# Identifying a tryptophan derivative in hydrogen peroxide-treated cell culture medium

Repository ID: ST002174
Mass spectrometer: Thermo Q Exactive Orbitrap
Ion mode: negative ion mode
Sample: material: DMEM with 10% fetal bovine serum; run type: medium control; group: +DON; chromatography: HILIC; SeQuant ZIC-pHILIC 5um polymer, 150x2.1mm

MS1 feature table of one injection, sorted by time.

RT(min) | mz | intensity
11.48 | 122.9842 | 1.2e6
11.48 | 427.1256 | 5.4e5
11.48 | 168.0423 | 5.3e5
11.48 | 280.0357 | 4.9e5
11.48 | 218.0350 | 3.0e5
11.50 | 152.0108 | 7.8e5
11.53 | 94.9795 | 7.7e6
11.55 | 272.0542 | 3.6e5
11.57 | 76.9689 | 3.2e5
11.59 | 558.0660 | 3.6e5
11.59 | 95.9791 | 3.5e5
11.62 | 106.0399 | 1.6e6
11.62 | 107.0352 | 6.1e5
11.64 | 88.0393 | 2.9e5
11.67 | 137.0395 | 2.2e7
11.67 | 136.0426 | 1.2e7
11.67 | 132.0292 | 4.6e6
11.67 | 134.0359 | 3.9e6
11.67 | 133.0326 | 1.9e6
11.67 | 92.0464 | 1.4e6
11.69 | 135.0393 | 1.9e6
11.69 | 91.0494 | 7.7e5
11.69 | 119.0161 | 3.1e5
11.74 | 214.0480 | 1.0e7
11.74 | 171.0056 | 1.0e6
11.76 | 74.0236 | 2.4e6
11.76 | 77.0274 | 2.7e5
11.78 | 116.0455 | 3.7e5
11.81 | 307.1149 | 2.8e5
11.83 | 104.0342 | 7.2e6
11.83 | 108.0413 | 2.4e6
11.83 | 107.0352 | 6.7e5
11.85 | 278.0006 | 5.1e5
11.87 | 273.0383 | 3.5e5
11.90 | 313.0445 | 5.7e6
11.90 | 606.0763 | 7.2e5
11.90 | 323.0288 | 6.5e5
11.90 | 391.0223 | 5.4e5
11.92 | 210.0280 | 1.7e6
11.98 | 106.0400 | 1.8e6
11.98 | 109.0397 | 2.8e5
12.01 | 117.0183 | 8.2e5
12.01 | 121.0317 | 5.4e5
12.03 | 152.0458 | 3.3e6
12.03 | 147.0290 | 1.4e6
12.03 | 341.1092 | 9.5e5
12.03 | 150.0391 | 8.4e5
12.05 | 168.9900 | 3.7e5
12.12 | 112.0394 | 3.7e5
12.12 | 115.0431 | 3.0e5
12.19 | 208.9341 | 4.9e5
12.22 | 232.9245 | 3.1e5
12.26 | 172.9571 | 2.6e6
12.26 | 154.9465 | 4.2e5
12.26 | 235.9534 | 3.1e5
12.38 | 150.0301 | 2.0e6
12.38 | 105.0367 | 5.3e5
12.38 | 148.0234 | 4.5e5
12.38 | 145.0133 | 3.0e5
12.38 | 166.0535 | 2.8e5
12.54 | 140.0108 | 3.1e5
12.58 | 103.0026 | 6.6e5
12.61 | 333.0595 | 3.2e6
12.84 | 119.0160 | 7.8e5
12.86 | 137.0265 | 1.3e7
12.86 | 133.0132 | 5.1e6
12.86 | 135.0199 | 3.7e6
12.86 | 136.0232 | 1.9e6
12.86 | 134.0166 | 1.8e6
12.86 | 115.0026 | 3.1e5
13.07 | 568.0589 | 1.8e6
13.10 | 179.0554 | 6.0e6
13.10 | 565.0488 | 5.0e6
13.10 | 282.0204 | 3.5e5
13.12 | 277.0330 | 1.2e6
13.14 | 96.9592 | 2.1e6
13.14 | 194.9459 | 9.1e5
13.14 | 176.9353 | 3.4e5
13.17 | 96.9684 | 5.7e6
13.17 | 254.9133 | 7.2e5
13.17 | 78.9580 | 7.1e5
13.19 | 174.9462 | 1.3e6
13.21 | 152.9855 | 5.0e5
13.21 | 234.9135 | 2.8e5
13.23 | 189.0511 | 3.3e5
13.28 | 252.9242 | 6.1e5
13.41 | 259.0224 | 8.0e5
13.44 | 430.0979 | 9.5e5
13.44 | 434.1049 | 8.6e5
13.66 | 199.9687 | 5.1e5
13.66 | 203.9759 | 4.2e5
13.68 | 172.9572 | 4.9e5
13.97 | 270.9254 | 7.2e5
13.97 | 348.9029 | 3.3e5
13.99 | 106.0400 | 3.2e5
14.06 | 168.9804 | 2.9e5
14.09 | 310.0856 | 6.1e5
14.09 | 619.1732 | 4.4e5
14.09 | 616.1632 | 3.2e5
14.09 | 309.0823 | 3.1e5
